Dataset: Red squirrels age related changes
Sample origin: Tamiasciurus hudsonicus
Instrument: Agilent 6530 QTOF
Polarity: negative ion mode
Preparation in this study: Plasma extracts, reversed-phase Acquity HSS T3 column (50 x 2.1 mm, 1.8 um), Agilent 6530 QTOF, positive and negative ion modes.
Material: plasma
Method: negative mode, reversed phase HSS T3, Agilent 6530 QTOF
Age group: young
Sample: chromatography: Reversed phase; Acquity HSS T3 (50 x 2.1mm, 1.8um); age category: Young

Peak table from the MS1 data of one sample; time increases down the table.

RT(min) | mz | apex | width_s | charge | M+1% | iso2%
22.69 | 355.285 | 2.3e3 | 3 | - | - | -
22.69 | 747.572 | 1.4e3 | 5 | 1 | 67 | -
22.69 | 804.518 | 1.1e3 | 3 | - | - | -
22.70 | 740.521 | 1.8e3 | 7 | 1 | 59 | -
22.70 | 901.592 | 1.3e3 | 5 | 1 | 64 | 60
22.71 | 587.507 | 1.9e3 | 2 | 1 | 48 | -
22.71 | 573.492 | 1.4e3 | 2 | - | - | -
22.71 | 287.223 | 1.1e3 | 3 | - | - | -
22.72 | 548.299 | 4.2e3 | 4 | 1 | 27 | -
22.72 | 659.508 | 3.0e3 | 3 | 1 | 52 | -
22.72 | 309.205 | 1.7e3 | 2 | - | - | -
22.72 | 733.415 | 1.5e3 | 5 | - | - | -
22.72 | 708.650 | 1.5e3 | 7 | 1 | 44 | -
22.73 | 476.188 | 6.1e3 | 2 | - | - | -
22.73 | 654.311 | 6.0e3 | 6 | - | - | -
22.73 | 451.165 | 2.6e3 | 2 | - | - | -
22.73 | 628.320 | 2.0e3 | 4 | - | - | -
22.73 | 758.420 | 1.8e3 | 3 | - | - | -
22.73 | 490.168 | 1.7e3 | 3 | - | - | -
22.73 | 299.258 | 1.6e3 | 2 | - | - | -
22.73 | 716.296 | 1.4e3 | 5 | - | - | -
22.73 | 628.438 | 1.2e3 | 2 | - | - | -
22.73 | 391.464 | 1.1e3 | 5 | - | - | -
22.74 | 734.422 | 4.7e3 | 2 | - | - | -
22.74 | 943.634 | 4.4e3 | 3 | 1 | 90 | -
22.74 | 650.523 | 3.7e3 | 3 | - | - | -
22.74 | 894.587 | 3.6e3 | 2 | - | - | -
22.74 | 968.642 | 2.7e3 | 2 | 1 | 89 | 46
22.74 | 477.185 | 2.6e3 | 6 | - | - | -
22.74 | 654.453 | 1.7e3 | 2 | - | - | -
22.74 | 540.350 | 1.5e3 | 6 | - | - | -
22.74 | 627.325 | 1.3e3 | 4 | - | - | -
22.74 | 694.308 | 1.1e3 | 6 | - | - | -
22.74 | 365.210 | 1.1e3 | 3 | - | - | -
22.74 | 403.158 | 6.0e3 | 3 | - | - | -
22.74 | 919.634 | 5.9e3 | 2 | 1 | 86 | -
22.74 | 870.585 | 5.8e3 | 3 | 1 | 54 | 20
22.74 | 401.290 | 5.1e3 | 3 | 1 | 37 | -
22.74 | 690.400 | 3.2e3 | 3 | 1 | 69 | -
22.74 | 685.401 | 3.0e3 | 2 | - | - | -
